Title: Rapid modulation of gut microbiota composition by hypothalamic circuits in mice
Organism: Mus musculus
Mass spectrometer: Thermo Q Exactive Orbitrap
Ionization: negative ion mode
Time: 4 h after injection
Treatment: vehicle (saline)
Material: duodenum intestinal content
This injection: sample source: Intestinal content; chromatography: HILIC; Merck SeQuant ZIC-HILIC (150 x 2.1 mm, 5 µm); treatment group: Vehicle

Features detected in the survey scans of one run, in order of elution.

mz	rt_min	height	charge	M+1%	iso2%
96.9611	25.50	5.7e4	-	-	-
145.8633	25.50	5.6e4	-	-	-
185.8461	25.50	4.6e4	-	-	-
185.0575	25.50	4.3e4	-	-	-
185.8665	25.55	8.0e5	-	-	-
161.8768	25.55	7.1e5	-	-	-
132.8691	25.55	5.9e5	-	-	-
141.8691	25.55	4.3e5	-	-	-
212.8853	25.55	3.9e5	-	-	-
215.8811	25.55	1.7e5	-	-	-
188.8955	25.55	1.5e5	-	-	-
224.9091	25.55	1.3e5	-	-	-
181.9481	25.55	8.3e4	-	-	-
146.9733	25.55	7.9e4	-	-	-
239.0775	25.55	3.0e4	-	-	-
147.9713	25.55	2.6e4	-	-	-
235.9265	25.60	1.2e5	-	-	-
92.0107	25.60	8.9e4	-	-	-
126.0210	25.60	5.6e4	-	-	-
222.8304	25.60	3.9e4	-	-	-
258.8189	25.60	3.7e4	-	-	-
214.9541	25.71	5.2e4	-	-	-
224.8275	25.71	4.4e4	-	-	-
118.9321	25.71	4.3e4	-	-	-
190.0188	25.71	3.9e4	-	-	-
130.9934	25.77	5.4e4	-	-	-
159.0786	25.77	5.2e4	-	-	-
159.9873	25.77	3.9e4	-	-	-
275.9058	25.82	7.2e4	-	-	-
238.9320	25.82	4.6e4	-	-	-
185.0937	25.82	4.2e4	-	-	-
192.0674	25.82	4.0e4	-	-	-
180.0674	25.82	3.6e4	-	-	-
182.9827	25.88	1.6e5	-	-	-
209.9496	25.88	1.3e5	-	-	-
187.8690	25.88	6.4e4	-	-	-
313.2384	25.88	6.4e4	-	-	-
192.0343	25.88	5.5e4	-	-	-
271.2275	25.88	4.3e4	-	-	-
187.1095	25.88	4.1e4	-	-	-
125.0257	25.88	4.0e4	-	-	-
187.8714	25.93	9.7e4	-	-	-
170.8850	25.93	7.3e4	-	-	-
191.8631	25.93	6.1e4	-	-	-
248.8872	25.93	5.2e4	-	-	-
192.8563	25.93	4.8e4	-	-	-
265.8770	25.93	4.6e4	-	-	-
139.8739	25.93	3.8e4	-	-	-
292.9863	25.93	3.4e4	-	-	-
160.0624	25.93	3.4e4	-	-	-
400.2789	25.93	3.1e4	-	-	-
146.9841	25.98	1.2e5	-	-	-
240.9023	25.98	9.3e4	-	-	-
162.0571	25.98	5.3e4	-	-	-
180.9739	26.04	1.8e5	-	-	-
91.0135	26.04	1.5e5	-	-	-
236.9536	26.04	5.0e4	-	-	-
68.9958	26.09	4.9e5	-	-	-
168.8880	26.09	2.8e5	-	-	-
214.8915	26.09	6.9e4	-	-	-
132.9556	26.09	5.0e4	-	-	-
235.9262	26.09	5.0e4	-	-	-
144.9785	26.09	3.9e4	-	-	-
122.8955	26.15	2.8e5	-	-	-
187.9351	26.15	5.6e4	-	-	-
163.9300	26.15	4.1e4	-	-	-
255.9219	26.15	3.9e4	-	-	-
346.0560	26.15	3.6e4	-	-	-
228.0645	26.15	3.5e4	-	-	-
187.8530	26.20	9.6e4	-	-	-
157.8730	26.20	3.3e4	-	-	-
181.0376	26.20	3.3e4	-	-	-
182.9808	26.25	1.5e5	-	-	-
213.8840	26.25	1.4e5	-	-	-
94.0121	26.25	5.3e4	-	-	-
172.9422	26.25	4.5e4	-	-	-
134.0189	26.25	4.0e4	-	-	-
266.9245	26.25	3.8e4	-	-	-
156.0676	26.25	3.8e4	-	-	-
137.0467	26.25	3.4e4	-	-	-
243.0625	26.25	2.6e4	-	-	-
90.9802	26.36	2.9e5	-	-	-
295.2278	26.36	3.6e4	-	-	-
376.8767	26.36	2.9e4	-	-	-
68.9958	26.42	5.5e5	-	-	-
88.0045	26.42	4.1e4	-	-	-
188.8622	26.47	3.4e5	-	-	-
182.9975	26.47	1.6e5	-	-	-
183.0002	26.47	7.6e4	-	-	-
291.8989	26.47	7.0e4	-	-	-
189.8706	26.47	5.2e4	-	-	-
327.0948	26.47	4.7e4	-	-	-
132.0678	26.47	3.9e4	-	-	-
134.0507	26.47	3.2e4	-	-	-
229.0047	26.52	1.3e5	-	-	-
253.8266	26.52	3.9e4	-	-	-
113.0564	26.52	3.8e4	-	-	-
304.2363	26.52	3.4e4	-	-	-
126.9062	26.52	3.3e4	-	-	-
163.8739	26.58	1.1e5	-	-	-
141.0317	26.58	3.5e4	-	-	-
228.0647	26.58	3.1e4	-	-	-
129.9770	26.63	9.4e5	-	-	-
187.8531	26.63	8.8e4	-	-	-
91.9906	26.63	6.1e4	-	-	-
94.0121	26.63	4.9e4	-	-	-
349.8580	26.63	4.4e4	-	-	-
139.8739	26.63	4.2e4	-	-	-
68.9958	26.68	5.6e5	-	-	-
190.8594	26.68	2.1e5	-	-	-
229.0060	26.68	1.3e5	-	-	-
390.8537	26.68	5.7e4	-	-	-
236.9536	26.68	5.1e4	-	-	-
417.8726	26.68	4.3e4	-	-	-
190.8555	26.68	3.4e4	-	-	-
162.8949	26.68	3.1e4	-	-	-
183.0035	26.74	3.8e4	-	-	-
90.9814	26.84	2.9e5	-	-	-
135.0519	26.84	4.0e4	-	-	-
104.9550	26.90	1.5e5	-	-	-
146.9609	26.90	7.9e4	-	-	-
236.0051	26.90	3.2e4	-	-	-
91.0279	26.95	2.9e5	-	-	-
193.8802	26.95	2.5e4	-	-	-
182.9818	27.00	2.4e5	-	-	-
136.9110	27.00	7.1e4	-	-	-
320.8419	27.00	5.0e4	-	-	-
147.9713	27.00	4.1e4	-	-	-
450.2855	27.00	3.2e4	-	-	-
62.0014	27.00	2.9e4	-	-	-
315.8333	27.06	1.9e5	-	-	-
265.8505	27.06	8.7e4	-	-	-
220.8734	27.06	8.6e4	-	-	-
61.9864	27.06	8.5e4	-	-	-
267.8475	27.06	6.7e4	-	-	-
150.9927	27.06	3.9e4	-	-	-
73.0296	27.06	3.7e4	-	-	-
243.0620	27.06	2.9e4	-	-	-
174.0418	27.06	2.8e4	-	-	-
91.0271	27.11	3.6e5	-	-	-
182.9974	27.11	1.7e5	-	-	-
186.8648	27.11	1.5e5	-	-	-
147.9641	27.11	9.7e4	-	-	-
187.8719	27.11	9.5e4	-	-	-
160.8360	27.11	4.6e4	-	-	-
136.0526	27.11	3.6e4	-	-	-
68.9957	27.16	6.7e5	-	-	-
182.9815	27.16	1.8e5	-	-	-
401.8987	27.16	8.8e4	-	-	-
453.3046	27.16	5.6e4	-	-	-
171.0073	27.16	4.1e4	-	-	-
129.0321	27.16	4.0e4	-	-	-
282.8408	27.16	4.0e4	-	-	-
148.9812	27.16	3.3e4	-	-	-
209.9349	27.16	3.2e4	-	-	-
70.9464	27.16	2.9e4	-	-	-
185.8459	27.16	2.6e4	-	-	-
207.8375	27.22	7.9e4	-	-	-
453.2856	27.22	7.5e4	-	-	-
311.1685	27.22	5.2e4	-	-	-
146.9246	27.22	3.8e4	-	-	-
163.9299	27.22	3.5e4	-	-	-
160.0415	27.22	3.0e4	-	-	-
116.0366	27.27	1.7e5	-	-	-
142.0520	27.27	1.6e5	-	-	-
187.8735	27.27	1.2e5	-	-	-
187.8689	27.27	7.3e4	-	-	-
183.0050	27.27	7.1e4	-	-	-
119.0362	27.27	6.9e4	-	-	-
125.8742	27.27	6.6e4	-	-	-
248.8870	27.27	5.5e4	-	-	-
187.0985	27.27	5.5e4	-	-	-
201.1251	27.27	5.4e4	-	-	-
228.9034	27.27	4.5e4	-	-	-
183.8493	27.27	4.2e4	-	-	-
192.0676	27.27	4.1e4	-	-	-
228.0648	27.27	2.8e4	-	-	-
235.9538	27.32	3.6e5	-	-	-
180.9006	27.32	2.0e5	-	-	-
289.9019	27.32	1.9e5	-	-	-
116.9299	27.32	1.7e5	-	-	-
146.9731	27.32	8.8e4	-	-	-
157.8844	27.32	7.6e4	-	-	-
349.8581	27.32	6.1e4	-	-	-
191.8631	27.32	5.1e4	-	-	-
153.0317	27.32	4.1e4	-	-	-
280.8540	27.32	4.1e4	-	-	-
299.9189	27.32	3.8e4	-	-	-
246.9271	27.32	3.7e4	-	-	-
265.9115	27.32	3.6e4	-	-	-
157.9718	27.32	2.9e4	-	-	-
137.0004	27.32	2.9e4	-	-	-
158.8477	27.38	4.0e5	-	-	-
143.8662	27.38	2.5e5	-	-	-
172.9587	27.38	9.8e4	-	-	-
240.9109	27.38	9.0e4	-	-	-
142.9828	27.38	7.4e4	-	-	-
313.2384	27.38	6.8e4	-	-	-
130.0885	27.38	4.5e4	-	-	-
164.8333	27.38	4.0e4	-	-	-
